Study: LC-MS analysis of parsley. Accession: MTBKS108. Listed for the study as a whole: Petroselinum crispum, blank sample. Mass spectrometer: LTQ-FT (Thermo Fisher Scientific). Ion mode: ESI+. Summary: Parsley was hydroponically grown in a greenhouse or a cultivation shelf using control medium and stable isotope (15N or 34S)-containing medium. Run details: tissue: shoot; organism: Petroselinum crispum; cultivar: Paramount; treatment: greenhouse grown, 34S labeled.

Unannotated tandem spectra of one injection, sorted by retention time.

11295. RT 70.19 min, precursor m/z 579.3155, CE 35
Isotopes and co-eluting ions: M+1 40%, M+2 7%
267.2610;0.24 269.2377;0.19 311.2131;0.21 339.3032;0.25 367.2265;0.59 395.2255;0.47 435.4010;0.51 525.2895;0.21 543.2434;0.47 561.3359;1.00

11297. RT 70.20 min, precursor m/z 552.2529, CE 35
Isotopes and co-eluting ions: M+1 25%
403.2689;0.03 404.4326;0.14 405.2243;1.00 423.0126;0.13 477.2196;0.10

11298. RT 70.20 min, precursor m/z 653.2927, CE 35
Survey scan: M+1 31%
271.1095;0.86 272.0848;0.62 273.1675;0.67 434.7365;0.09 441.0978;0.35 518.9960;0.14 520.0479;0.26 521.1474;1.00 617.0782;0.11 635.3483;0.21

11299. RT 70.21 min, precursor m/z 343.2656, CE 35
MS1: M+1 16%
307.0732;0.04 314.2784;0.03 325.2136;1.00

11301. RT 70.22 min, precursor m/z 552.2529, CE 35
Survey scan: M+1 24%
403.2665;0.03 405.1799;1.00 423.0964;0.08 477.2534;0.07

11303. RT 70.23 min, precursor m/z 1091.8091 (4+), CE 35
1058.8652;1.00 1072.3441;0.31 1105.4281;0.40 1143.2242;0.42 1191.5554;0.32 1220.9913;0.42 1313.4666;0.31 1362.3583;0.77 1392.8551;0.82 1411.5507;0.32

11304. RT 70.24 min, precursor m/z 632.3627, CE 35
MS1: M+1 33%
418.1612;0.25 435.4504;0.31 436.4243;1.00 561.8245;0.07 565.8131;0.03 580.2715;1.00 580.9477;0.04 589.5819;0.03 597.9887;0.09 615.2072;0.09

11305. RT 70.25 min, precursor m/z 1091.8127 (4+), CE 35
1022.1913;0.50 1058.7437;1.00 1059.6309;0.24 1105.3739;0.44 1143.1200;0.54 1191.9094;0.40 1221.1548;0.89 1313.6360;0.59 1362.6903;0.99 1392.6960;0.37

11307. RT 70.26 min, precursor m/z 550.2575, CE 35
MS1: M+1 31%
403.2300;1.00 421.1351;0.10 475.2925;0.08

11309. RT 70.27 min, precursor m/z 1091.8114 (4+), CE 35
1021.8451;0.27 1058.7621;1.00 1138.1844;0.23 1143.0272;0.28 1221.0067;0.31 1313.4053;0.90 1356.3424;0.30 1362.4410;0.52 1392.8451;0.62 1411.3912;0.27

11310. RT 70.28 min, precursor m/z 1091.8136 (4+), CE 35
1022.0704;0.36 1058.8578;1.00 1072.2260;0.25 1143.0068;0.44 1192.1167;0.46 1221.2423;0.54 1313.6808;0.37 1362.5275;0.73 1392.9242;0.52 1411.7069;0.35

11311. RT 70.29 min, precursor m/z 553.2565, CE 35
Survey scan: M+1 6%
405.2236;1.00 406.2256;0.33 423.1256;0.14 424.1786;0.02 477.2183;0.07 478.2738;0.03

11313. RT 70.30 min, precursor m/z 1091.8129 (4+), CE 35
929.2031;0.29 1058.7883;1.00 1059.7098;0.21 1065.4445;0.15 1073.3450;0.32 1191.7412;0.35 1280.0671;0.25 1362.3339;0.55 1392.4973;0.34 1969.4918;0.15

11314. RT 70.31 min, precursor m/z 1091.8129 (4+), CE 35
1022.2582;0.36 1059.0897;1.00 1105.4640;0.15 1143.1233;0.61 1192.2046;0.44 1221.3425;0.32 1313.7625;0.40 1362.7174;0.81 1393.4178;0.28 1411.6198;0.34

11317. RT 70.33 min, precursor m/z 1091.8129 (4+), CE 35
644.3070;0.21 775.5173;0.13 799.8325;0.14 875.4385;0.20 929.3840;1.00 968.5382;0.16 1027.5203;0.14 1073.4454;0.20 1205.2604;0.47 1463.3275;0.18

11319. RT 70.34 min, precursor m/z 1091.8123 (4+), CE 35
767.4438;0.61 929.0006;0.94 1027.1516;0.95 1037.5677;0.59 1058.7933;0.70 1072.1105;1.00 1142.6106;0.44 1362.1132;0.72 1392.6591;0.50 1411.1176;0.62

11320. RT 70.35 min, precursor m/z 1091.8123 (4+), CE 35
1022.3163;0.30 1059.0569;1.00 1105.5320;0.29 1143.1315;0.46 1192.2310;0.36 1221.6577;0.23 1313.7728;0.38 1362.6876;0.73 1392.9670;0.48 1411.6639;0.33

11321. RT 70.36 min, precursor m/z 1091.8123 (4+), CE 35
1022.5374;0.33 1059.2661;1.00 1143.4292;0.67 1192.2416;0.23 1221.6646;0.55 1313.9551;0.33 1362.9237;0.68 1393.0039;0.21 1393.8137;0.29 1412.1602;0.26

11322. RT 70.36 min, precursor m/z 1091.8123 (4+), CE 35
729.4185;0.10 767.3757;0.56 865.4698;0.11 929.3375;1.00 976.6316;0.26 1027.4996;0.08 1058.6394;0.18 1073.4691;0.13 1303.2482;0.07 1369.2333;0.34

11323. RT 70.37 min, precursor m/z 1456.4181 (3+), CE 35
1223.2896;0.15 1270.5142;0.09 1279.8652;0.24 1336.3169;0.25 1383.9744;0.15 1392.8750;1.00 1411.7007;0.14 1580.4117;0.37 1581.6459;0.17 1657.3580;0.13

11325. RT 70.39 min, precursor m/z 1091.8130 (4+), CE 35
1022.4752;0.24 1059.1976;1.00 1105.6703;0.29 1143.4967;0.41 1192.5439;0.33 1221.4624;0.34 1313.9573;0.27 1362.9860;0.61 1393.1414;0.28 1412.0334;0.27

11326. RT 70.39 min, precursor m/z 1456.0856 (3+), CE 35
1106.6145;0.44 1270.8909;1.00 1351.4827;0.51 1383.5446;0.54 1393.2136;0.94 1599.4012;0.40 1649.2518;0.54 1657.8287;0.59 1725.8866;0.59 1999.9315;0.62

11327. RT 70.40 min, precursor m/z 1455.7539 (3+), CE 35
1104.8582;0.46 1113.0861;0.87 1164.1335;0.46 1279.6917;1.00 1313.2985;0.88 1379.0613;0.46 1425.1770;0.90 1438.4083;0.64 1713.6840;0.73 1958.8373;0.45

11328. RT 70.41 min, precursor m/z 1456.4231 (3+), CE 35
812.9044;0.17 1167.0750;0.16 1392.9800;1.00 1411.1760;0.11 1412.0710;0.16 1563.6521;0.15 1580.5228;0.24 1581.2322;0.12 1581.8575;0.20 1607.2758;0.12

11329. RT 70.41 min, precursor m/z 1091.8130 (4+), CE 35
1022.7927;0.27 1059.5353;0.51 1106.3148;0.36 1143.4316;0.42 1222.1240;0.20 1314.4227;0.68 1363.3842;1.00 1393.6854;0.46 1412.3820;0.22 1658.3884;0.16

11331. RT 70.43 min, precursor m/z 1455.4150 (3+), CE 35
812.8342;0.58 963.7236;0.73 1044.9791;0.45 1223.0167;0.60 1383.7837;1.00 1393.0575;0.83 1393.9370;0.69 1411.7659;0.50 1598.9448;0.43 1657.8694;0.78

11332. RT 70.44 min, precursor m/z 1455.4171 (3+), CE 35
782.5400;0.53 902.1415;0.51 1150.6523;0.36 1392.9431;1.00 1438.7675;0.36 1701.7025;0.37 1713.9523;0.45

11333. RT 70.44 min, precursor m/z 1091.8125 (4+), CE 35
1059.4531;1.00 1072.9792;0.19 1105.4741;0.17 1143.5891;0.45 1192.9727;0.27 1221.7922;0.25 1314.2898;0.34 1363.3424;0.64 1393.4512;0.24 1412.3896;0.23

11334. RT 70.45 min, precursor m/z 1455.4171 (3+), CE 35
1138.3884;0.13 1223.8700;0.13 1280.1606;0.20 1336.3569;0.19 1384.8127;0.12 1392.9509;1.00 1411.5732;0.10 1438.6899;0.11 1581.6437;0.17 1582.4836;0.15

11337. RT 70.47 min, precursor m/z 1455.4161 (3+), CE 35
1279.4995;0.15 1280.1007;0.13 1280.7194;0.14 1336.1809;0.17 1337.0874;0.17 1392.8833;1.00 1393.8043;0.35 1580.8065;0.30 1581.6022;0.23 1627.4122;0.14

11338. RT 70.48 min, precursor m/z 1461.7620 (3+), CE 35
527.2159;0.57 1050.2664;0.78 1251.6946;0.32 1391.8051;1.00 1583.3975;0.73

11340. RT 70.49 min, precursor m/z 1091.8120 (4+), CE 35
931.1418;1.00 1023.0466;0.63 1024.6761;0.23 1059.7052;0.68 1060.3408;0.21 1106.3662;0.30 1144.5934;0.40 1192.5930;0.27 1358.3168;0.22 1363.9312;0.67

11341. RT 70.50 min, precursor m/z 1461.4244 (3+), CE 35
664.4459;0.23 1179.4648;0.28 1196.8450;0.25 1298.2593;0.24 1335.4397;0.65 1336.6368;0.37 1400.8896;1.00 1442.9475;0.43 1443.6426;0.46 1655.0204;0.32

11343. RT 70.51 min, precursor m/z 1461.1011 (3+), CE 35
614.7961;0.48 948.6367;0.34 1287.0922;0.52 1344.0990;0.92 1370.9062;0.97 1446.8993;0.61 1626.7061;1.00 1684.9773;0.57 1776.6687;0.46 1797.4921;0.60

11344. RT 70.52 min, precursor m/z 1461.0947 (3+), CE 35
914.3829;0.34 1068.4535;0.23 1182.5942;0.27 1267.3296;0.60 1274.6095;0.41 1345.5302;0.25 1369.2651;1.00 1644.1464;0.37 1657.8047;0.54 1792.7020;0.58

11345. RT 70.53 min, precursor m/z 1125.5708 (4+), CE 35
1055.2478;0.32 1091.8495;0.50 1149.2117;0.21 1187.1233;0.63 1235.9707;0.46 1265.2227;0.45 1357.6124;0.33 1406.5382;1.00 1455.5752;0.40 1458.7946;0.20

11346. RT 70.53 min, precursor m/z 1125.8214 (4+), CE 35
1055.4702;0.18 1092.1475;1.00 1149.6448;0.37 1187.3171;0.33 1236.2068;0.23 1265.3345;0.62 1357.9681;0.44 1406.6576;0.83 1455.9611;0.34 1459.3298;0.46

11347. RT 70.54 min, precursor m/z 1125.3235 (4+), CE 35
1055.9518;0.62 1091.6832;0.91 1099.5928;0.40 1111.0713;0.48 1186.7218;0.53 1235.9937;0.69 1264.7957;1.00 1357.5372;0.73 1406.6871;0.49 1455.3405;0.36

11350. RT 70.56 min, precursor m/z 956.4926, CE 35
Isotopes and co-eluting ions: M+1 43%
671.3873;0.05 705.4677;0.09 776.3351;0.06 794.3238;1.00 818.2813;0.03 902.3937;0.04 920.4915;0.05

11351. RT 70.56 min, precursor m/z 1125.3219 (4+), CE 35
1054.9330;0.45 1087.4631;0.46 1091.4803;1.00 1109.6385;0.28 1186.6747;0.68 1265.0219;0.49 1357.1986;0.50 1368.5388;0.22 1406.2072;0.70 1458.7859;0.58

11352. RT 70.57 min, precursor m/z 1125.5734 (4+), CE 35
1055.1345;0.56 1091.9180;0.57 1149.2969;0.29 1187.0319;0.46 1264.3896;0.21 1265.2659;0.51 1357.6790;0.37 1406.4435;1.00 1455.5769;0.22 1458.8711;0.40

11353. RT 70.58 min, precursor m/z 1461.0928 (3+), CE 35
616.2691;0.24 832.3845;0.29 1100.5969;0.21 1267.3938;1.00 1289.5518;0.87 1400.9431;0.78 1403.7556;0.40 1441.3368;0.49

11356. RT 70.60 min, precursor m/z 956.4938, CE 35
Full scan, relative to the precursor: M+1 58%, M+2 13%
671.4004;0.05 705.4184;0.11 776.4299;0.06 794.3540;1.00 818.5646;0.03 836.4406;0.02 902.4374;0.05 920.3639;0.05

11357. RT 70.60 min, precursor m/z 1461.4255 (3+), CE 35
923.6707;0.38 1026.9884;1.00 1091.6384;0.27 1404.1711;0.26 1411.2805;0.33 1416.8370;0.36 1430.5787;0.38 1433.9171;0.72 1444.0563;0.56 1571.1862;0.29

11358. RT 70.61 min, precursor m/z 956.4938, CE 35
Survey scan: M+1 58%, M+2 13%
672.4831;0.05 705.6365;0.04 706.4905;0.06 776.9112;0.04 794.3194;0.16 795.3649;1.00 819.4709;0.03 837.3038;0.03 903.2713;0.05 921.3956;0.06

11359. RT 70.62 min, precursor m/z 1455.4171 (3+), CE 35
1270.7332;0.20 1384.6608;0.47 1392.8611;0.39 1394.0098;1.00 1395.0754;0.19 1406.2085;0.20 1431.2574;0.20 1580.7179;0.22 1919.8988;0.21 1959.7311;0.20

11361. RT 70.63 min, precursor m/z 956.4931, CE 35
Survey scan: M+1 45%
672.5002;0.04 705.6497;0.04 706.5048;0.08 777.3825;0.06 794.2751;0.16 795.3331;1.00 819.4947;0.03 903.3959;0.06 921.5018;0.07 939.4092;0.02

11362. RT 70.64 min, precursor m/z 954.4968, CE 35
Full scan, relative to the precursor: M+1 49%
671.4387;0.07 703.3786;0.12 774.3124;0.07 792.3593;1.00 816.5001;0.04 900.4029;0.05 918.4691;0.07 936.4097;0.02

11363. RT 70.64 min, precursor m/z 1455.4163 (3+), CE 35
984.2340;0.61 1292.4694;0.28 1358.8369;0.23 1409.9944;0.33 1424.5504;1.00 1436.3075;0.42 1438.6809;0.20 1782.1381;0.57

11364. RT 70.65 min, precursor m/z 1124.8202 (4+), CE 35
519.9818;0.56 972.3361;0.35 1091.5151;0.67 1092.1255;0.77 1106.5420;0.33 1186.2021;0.82 1288.4819;0.40 1405.8372;1.00 1605.4883;0.42 1637.6929;0.61

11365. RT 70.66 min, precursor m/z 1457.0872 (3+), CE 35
964.8530;0.28 1270.3088;0.46 1344.9297;0.30 1384.9553;1.00 1412.5338;0.44 1413.2559;0.27 1425.9204;0.45 1433.1862;0.25 1434.9521;0.28 1438.5083;0.29

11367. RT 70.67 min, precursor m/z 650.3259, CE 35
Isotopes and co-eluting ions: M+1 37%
225.0234;0.14 329.2617;0.12 341.2518;0.16 375.1573;0.72 401.0573;0.09 418.1746;0.18 504.2850;0.08 520.4697;0.08 521.1845;1.00 575.2975;0.12

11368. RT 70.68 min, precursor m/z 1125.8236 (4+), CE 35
1055.3325;0.57 1092.0219;0.88 1149.5427;0.43 1187.1285;1.00 1236.1412;0.51 1265.4059;0.75 1357.7953;0.34 1406.9364;0.70 1455.6272;0.66 1458.9100;0.67

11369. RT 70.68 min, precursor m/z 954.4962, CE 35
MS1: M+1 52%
671.5405;0.06 703.3767;0.12 774.3447;0.08 792.3888;1.00 816.4582;0.04 900.2371;0.04 918.3764;0.07

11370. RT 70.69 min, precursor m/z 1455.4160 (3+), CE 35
1307.5154;0.31 1314.2476;0.17 1419.1431;1.00 1437.8002;0.28 1563.7189;0.55 1771.8259;0.24

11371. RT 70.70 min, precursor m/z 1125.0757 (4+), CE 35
962.5170;0.38 1043.4731;0.53 1054.6682;0.87 1109.0267;1.00 1111.6975;0.43 1148.7458;0.39 1186.4233;0.90 1341.6403;0.77 1357.1793;0.52 1449.1527;0.41

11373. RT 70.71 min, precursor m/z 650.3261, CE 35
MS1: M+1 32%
225.0411;0.09 329.1548;0.10 341.1827;0.15 375.1075;0.62 401.2731;0.10 418.1994;0.13 504.4366;0.04 521.2500;1.00 575.2712;0.14 632.2289;0.05

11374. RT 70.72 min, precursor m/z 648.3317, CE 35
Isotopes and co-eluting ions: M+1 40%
223.1659;0.09 327.1815;0.10 341.3027;0.11 373.2547;0.74 399.3137;0.08 416.1585;0.21 501.2809;0.07 502.2264;0.08 519.2838;1.00 573.2762;0.10

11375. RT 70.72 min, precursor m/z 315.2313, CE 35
173.1429;0.07 223.2026;0.05 225.1667;0.05 241.1396;0.05 255.1850;0.13 265.2645;0.28 269.3292;0.07 283.1731;1.00 286.3413;0.03 297.1190;0.43

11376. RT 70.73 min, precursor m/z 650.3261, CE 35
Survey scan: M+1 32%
224.9986;0.02 271.0294;1.00 375.1707;0.05 376.2981;0.10 433.1271;0.06 519.1642;0.62 521.2101;0.10 522.2173;0.18 565.0722;0.06 632.8470;0.03

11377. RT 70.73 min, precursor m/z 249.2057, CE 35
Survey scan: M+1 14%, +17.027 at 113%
100.9105;0.07 114.9091;0.27 116.9626;0.10 173.0362;1.00 175.0532;0.06 190.9612;0.04 193.0720;0.04 203.0549;0.05 228.0684;0.02 231.0884;0.24

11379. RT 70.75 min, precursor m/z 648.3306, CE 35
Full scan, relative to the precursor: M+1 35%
223.1608;0.11 315.1920;0.08 327.1567;0.11 341.3853;0.15 373.2065;0.77 398.9025;0.06 416.2141;0.17 501.1760;0.06 519.2896;1.00 630.3609;0.09

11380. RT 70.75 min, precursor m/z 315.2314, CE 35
173.1986;0.08 203.1116;0.04 209.0776;0.04 225.2047;0.05 241.1521;0.05 255.1304;0.19 265.1825;0.32 269.1592;0.07 283.1956;1.00 297.0978;0.43

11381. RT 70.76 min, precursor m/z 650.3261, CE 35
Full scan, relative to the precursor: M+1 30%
271.0428;1.00 375.1176;0.08 376.2210;0.09 419.2863;0.03 433.1285;0.04 519.0803;0.62 521.2251;0.14 522.1564;0.21 565.0906;0.07 633.1548;0.04

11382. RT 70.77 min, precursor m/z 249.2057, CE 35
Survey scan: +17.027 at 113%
100.9802;0.06 114.8566;0.26 117.0003;0.10 173.0578;1.00 174.9425;0.07 189.0136;0.02 193.0858;0.04 203.1624;0.02 228.1069;0.03 231.0276;0.17

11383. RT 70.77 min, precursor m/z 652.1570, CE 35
271.1126;1.00 272.0938;0.78 375.2171;0.27 376.2172;0.44 419.1757;0.12 519.1424;0.32 520.1088;0.84 521.3854;0.23 522.2254;0.92 523.1940;0.13

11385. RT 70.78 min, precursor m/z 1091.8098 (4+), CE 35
1022.0677;0.26 1058.7374;0.71 1142.8655;0.74 1191.9819;0.59 1221.0746;0.54 1301.4839;0.25 1313.3729;0.28 1362.3855;1.00 1392.5123;0.46 1411.5164;0.43

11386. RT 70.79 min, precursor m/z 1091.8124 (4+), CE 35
1021.9849;0.53 1058.9917;0.91 1143.1189;0.84 1191.9819;0.43 1220.7501;0.22 1221.3909;0.31 1313.6191;0.65 1362.5911;1.00 1392.7399;0.62 1411.6456;0.36

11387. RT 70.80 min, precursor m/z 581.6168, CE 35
419.2963;0.32 519.2377;0.23 535.1974;0.26 545.5901;0.54 546.2720;0.22 549.9633;0.30 553.4182;0.24 563.3204;1.00 564.2513;0.64 571.9249;0.18

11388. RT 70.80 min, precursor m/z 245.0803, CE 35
188.9381;1.00 207.0777;0.03 227.1830;0.03

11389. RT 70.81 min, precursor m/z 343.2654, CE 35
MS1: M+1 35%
307.2567;0.05 325.2803;1.00

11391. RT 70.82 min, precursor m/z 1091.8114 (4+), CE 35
1022.0311;0.40 1058.7244;0.71 1105.1431;0.39 1142.8074;0.47 1191.8335;0.24 1221.0400;0.62 1313.5386;0.17 1362.4825;1.00 1392.5975;0.24 1411.4489;0.46

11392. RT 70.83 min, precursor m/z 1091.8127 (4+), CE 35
1022.1438;0.21 1058.9342;1.00 1105.0640;0.15 1143.1093;0.42 1192.0852;0.48 1220.9767;0.36 1313.4761;0.21 1362.4060;0.71 1392.8915;0.22 1411.4526;0.20

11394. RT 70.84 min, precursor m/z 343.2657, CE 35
307.1848;0.05 315.3241;0.02 324.7059;0.12 325.3514;1.00

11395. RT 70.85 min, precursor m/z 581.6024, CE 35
216.0110;0.30 319.2208;0.39 417.2595;0.38 449.3607;0.31 509.2787;0.37 520.7449;0.33 523.2698;0.28 545.1507;0.39 546.0085;0.58 563.3250;1.00

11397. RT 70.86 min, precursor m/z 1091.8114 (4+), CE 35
1059.0222;1.00 1105.5261;0.25 1142.9329;0.28 1143.6074;0.19 1192.1206;0.23 1221.3362;0.76 1313.8038;0.24 1362.6482;0.69 1392.8234;0.21 1411.8368;0.30

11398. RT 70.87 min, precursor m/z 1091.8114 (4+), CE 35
929.1586;1.00 1048.5554;0.34 1058.7103;0.71 1142.6605;0.33 1191.8208;0.76 1221.6305;0.25 1313.2473;0.55 1336.4540;0.37 1362.3944;0.30 1411.5112;0.32

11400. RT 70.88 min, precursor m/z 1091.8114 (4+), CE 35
587.2622;0.30 657.3783;0.36 767.5380;0.25 797.8634;0.60 875.0795;0.39 929.3051;1.00 1011.1501;0.43 1055.2012;0.52 1056.2241;0.70 1326.2871;0.25

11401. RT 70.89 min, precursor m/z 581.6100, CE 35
287.0424;0.45 396.4785;0.55 399.1187;0.40 417.0436;0.34 417.9867;0.49 500.9355;0.27 521.2375;0.48 523.4717;0.55 537.4426;0.81 563.2764;1.00

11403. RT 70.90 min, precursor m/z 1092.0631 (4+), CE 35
877.6135;0.19 929.4490;0.44 1022.6575;0.39 1058.6552;0.65 1105.3245;0.90 1142.7886;0.59 1191.8269;0.54 1220.8967;0.45 1362.3434;1.00 1970.0217;0.37

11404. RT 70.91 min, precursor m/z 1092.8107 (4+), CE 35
1059.0300;1.00 1059.8350;0.25 1143.1445;0.48 1192.0565;0.31 1221.4172;0.65 1313.8018;0.24 1362.7974;0.51 1392.8676;0.51 1393.7206;0.22 1411.7319;0.29

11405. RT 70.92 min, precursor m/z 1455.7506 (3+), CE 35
963.3309;0.22 1223.6052;0.18 1279.9595;0.45 1336.4219;0.61 1392.8364;1.00 1393.5094;0.18 1400.9277;0.19 1580.5912;0.43 1608.1989;0.50 1855.8014;0.23

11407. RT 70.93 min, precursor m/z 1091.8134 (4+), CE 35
767.4135;0.16 800.3759;0.32 875.6340;0.17 928.2186;0.19 929.3671;1.00 1009.1394;0.19 1038.3665;0.22 1071.2975;0.24 1367.0951;0.24 1374.0033;0.19

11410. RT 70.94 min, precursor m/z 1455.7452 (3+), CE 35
1044.9550;0.12 1051.3209;0.11 1120.6592;0.20 1392.6592;1.00 1436.4794;0.12 1515.6978;0.12 1563.1722;0.13 1580.5697;0.17 1657.3489;0.22 1968.2897;0.12

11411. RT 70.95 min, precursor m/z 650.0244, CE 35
225.2204;0.09 341.3710;0.09 374.2005;0.11 375.2593;0.55 418.3299;0.11 437.2796;0.21 504.1255;0.13 520.1326;0.34 521.2741;1.00 632.4332;0.10

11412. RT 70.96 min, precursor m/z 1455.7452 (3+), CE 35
664.2916;1.00 1075.7172;0.66 1133.4093;0.57 1200.5520;0.30

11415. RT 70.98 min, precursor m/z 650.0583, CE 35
224.9269;0.16 329.0745;0.20 375.3074;0.45 401.3485;0.12 418.3528;0.14 425.4124;0.12 437.2522;0.33 520.2329;0.31 521.1240;1.00 588.0929;0.09

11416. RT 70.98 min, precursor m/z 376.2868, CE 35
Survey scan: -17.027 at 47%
169.1010;0.09 293.0745;0.09 314.2504;0.17 319.2324;0.20 334.7639;0.15 341.0348;0.19 358.3810;1.00 359.3042;0.16 364.3329;0.12 366.8794;0.15

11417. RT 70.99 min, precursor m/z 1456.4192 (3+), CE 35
1018.3530;0.15 1157.8270;0.13 1271.6896;0.17 1308.4915;0.14 1336.8142;0.16 1392.9822;1.00 1394.9286;0.14 1411.4631;0.15 1580.7601;0.24 1581.5101;0.12

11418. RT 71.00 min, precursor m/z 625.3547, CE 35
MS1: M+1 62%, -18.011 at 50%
313.3351;0.20 444.9687;0.29 495.3404;0.32 578.9879;0.48 589.3591;0.44 593.4252;0.27 597.1916;0.24 606.4479;0.19 607.0967;1.00 616.5477;0.25

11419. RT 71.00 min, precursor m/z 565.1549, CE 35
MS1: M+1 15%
271.1313;1.00 400.2205;0.02 433.0580;0.37 528.7071;0.03 546.4804;0.07 547.3541;0.02

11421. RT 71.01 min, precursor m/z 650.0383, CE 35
225.1479;0.14 273.9687;0.15 374.2373;0.19 375.2797;0.55 418.2877;0.21 437.2527;0.57 453.1305;0.16 520.4009;0.48 521.3754;1.00 632.0171;0.17

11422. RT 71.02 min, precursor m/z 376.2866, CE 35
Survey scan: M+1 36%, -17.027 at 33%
112.8499;0.82 140.9924;0.46 171.1283;0.47 250.2459;0.63 290.0476;0.41 294.3259;0.37 313.2374;0.41 341.1671;0.86 357.6950;0.81 359.3682;1.00

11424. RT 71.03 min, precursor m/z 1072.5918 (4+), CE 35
409.3619;0.26 778.9970;0.17 844.8307;0.18 908.9783;0.57 910.0386;0.21 1234.8270;0.64 1235.8705;0.20 1259.8550;0.24 1292.9071;1.00 1322.0162;0.24

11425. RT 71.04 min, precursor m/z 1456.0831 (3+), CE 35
660.5269;0.54 795.2856;0.72 1289.9381;0.75 1317.6729;0.62 1392.6848;0.34 1543.9971;0.52 1572.2002;0.57 1580.3502;0.54 1806.1144;0.51 1852.6364;1.00

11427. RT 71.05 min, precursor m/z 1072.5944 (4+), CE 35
409.3359;0.27 908.8645;0.43 909.8146;0.51 910.5927;0.21 1170.0109;0.30 1235.2540;1.00 1236.2769;0.29 1259.8922;0.24 1293.0431;0.70 1322.0198;0.16

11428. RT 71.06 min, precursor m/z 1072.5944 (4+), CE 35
778.6111;0.14 908.7908;0.72 909.4854;0.59 910.1793;0.13 1221.9675;0.19 1234.4421;1.00 1235.4604;0.71 1259.4996;0.40 1292.8030;0.33 1322.1709;0.31

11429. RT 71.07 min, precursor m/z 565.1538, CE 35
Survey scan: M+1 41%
271.0758;1.00 400.3529;0.04 403.2181;0.03 433.1678;0.40 529.1844;0.04 546.3978;0.04 547.4719;0.03

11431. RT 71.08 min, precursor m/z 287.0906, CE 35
202.9393;1.00

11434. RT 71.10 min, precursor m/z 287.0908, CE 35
202.9677;1.00

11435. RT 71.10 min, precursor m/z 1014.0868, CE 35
472.7328;0.27 676.4000;0.25 748.6332;0.65 828.3772;0.40 837.2178;0.43 851.1002;0.39 921.3207;1.00 924.2769;0.32 977.5234;0.53 992.7891;0.26

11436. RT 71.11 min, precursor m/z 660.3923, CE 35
272.2647;0.11 463.3948;0.16 498.1893;0.25 551.8401;0.12 577.8389;0.25 607.4999;0.93 618.7794;0.27 624.9139;0.38 639.1660;0.22 642.3091;1.00

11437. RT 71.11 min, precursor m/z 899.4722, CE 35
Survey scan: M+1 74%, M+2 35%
614.4673;0.09 648.3942;0.18 702.4055;0.03 719.4203;0.09 737.4015;1.00 827.3914;0.03 845.3826;0.04 863.3897;0.02

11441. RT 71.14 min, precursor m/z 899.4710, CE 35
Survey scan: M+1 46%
614.4036;0.11 648.4735;0.17 719.2252;0.07 737.3353;1.00 761.6176;0.04 779.4456;0.04 845.4283;0.08 863.3950;0.04 881.1714;0.03

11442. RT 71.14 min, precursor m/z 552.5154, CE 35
383.2200;0.03 405.1794;1.00 422.9691;0.07 465.2982;0.02 474.1517;0.03 476.7050;0.04 477.4595;0.07 533.9069;0.09 534.7595;0.05 535.3630;0.03

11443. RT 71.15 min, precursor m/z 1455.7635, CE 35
535.1481;0.24 1140.8579;0.43 1304.0966;0.49 1369.7109;1.00 1389.3877;0.28

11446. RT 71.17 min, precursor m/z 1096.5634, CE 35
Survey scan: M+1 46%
683.3676;0.02 754.3256;0.03 771.7600;0.04 772.4614;0.52 814.4285;0.03 880.5342;0.05 898.2965;0.05 916.3636;0.03 934.3154;1.00 1060.4136;0.06

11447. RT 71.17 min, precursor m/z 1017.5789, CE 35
395.1688;0.23 462.3737;0.30 787.1598;0.18 837.6986;0.26 855.5935;1.00 867.1038;0.28 924.9309;0.33 933.1339;0.21 999.2648;0.87

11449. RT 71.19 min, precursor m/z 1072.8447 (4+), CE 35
409.2304;0.30 909.2616;0.96 910.0444;0.82 1234.6494;1.00 1235.5574;1.00 1260.0864;0.30 1293.0603;0.83 1293.7056;0.62 1321.7349;0.67 1322.3977;0.64

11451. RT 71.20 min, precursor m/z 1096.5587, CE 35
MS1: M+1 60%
683.1681;0.06 754.4646;0.04 772.3657;0.69 796.4790;0.04 880.2831;0.05 898.3931;0.08 916.3721;0.04 933.8149;0.23 934.4371;1.00 1060.4214;0.04

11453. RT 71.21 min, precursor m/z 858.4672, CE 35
355.0330;0.57 391.1926;0.32 403.4014;0.49 409.3548;1.00 671.4570;0.70 696.6296;0.44 738.8799;0.35 822.5502;0.40 840.4987;0.75 843.0341;0.73

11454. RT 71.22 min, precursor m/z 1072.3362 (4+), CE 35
508.4200;0.45 843.7172;0.45 908.5068;0.74 909.3660;1.00 1025.1427;0.33 1234.9160;0.67 1292.4520;0.33 1497.5082;0.35 1961.2854;0.35 1962.1346;0.46

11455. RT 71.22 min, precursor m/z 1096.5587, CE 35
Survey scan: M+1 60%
684.4091;0.06 755.4316;0.03 772.3085;0.26 773.4438;0.59 881.2288;0.04 899.3668;0.16 934.3707;0.23 935.3225;1.00 1043.6395;0.04 1061.4141;0.06

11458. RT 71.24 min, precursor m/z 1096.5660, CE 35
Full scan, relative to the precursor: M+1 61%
755.4058;0.05 772.1874;0.26 773.4764;0.67 815.5345;0.03 881.2528;0.07 899.5031;0.04 934.6562;0.39 935.3708;1.00 1061.4694;0.06 1079.2920;0.03

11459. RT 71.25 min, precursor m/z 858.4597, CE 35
337.2787;0.53 513.4664;0.35 575.5640;0.28 586.0633;0.34 708.8110;1.00 759.9686;0.30 778.3705;0.26 822.0320;0.34 835.0944;0.38 840.6136;0.39

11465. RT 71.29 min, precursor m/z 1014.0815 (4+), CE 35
705.5158;0.58 727.8789;0.64 749.4336;0.85 810.4581;0.58 866.5392;0.65 921.5775;0.75 977.3463;0.81 1097.4767;0.88 1115.9272;0.60 1269.5142;1.00

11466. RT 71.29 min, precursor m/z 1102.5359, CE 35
775.2834;0.05 793.4382;0.50 811.3948;0.13 865.6128;0.06 904.4071;0.05 922.2723;0.13 940.3459;1.00 955.3672;0.10 973.3881;0.05 1084.2839;0.12

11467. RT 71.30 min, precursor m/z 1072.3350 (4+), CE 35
409.3644;0.16 779.4122;0.25 908.5099;0.53 909.3358;0.90 1210.5586;0.25 1234.5596;0.66 1235.2583;0.18 1236.0808;0.17 1292.4346;1.00 1364.7349;0.16
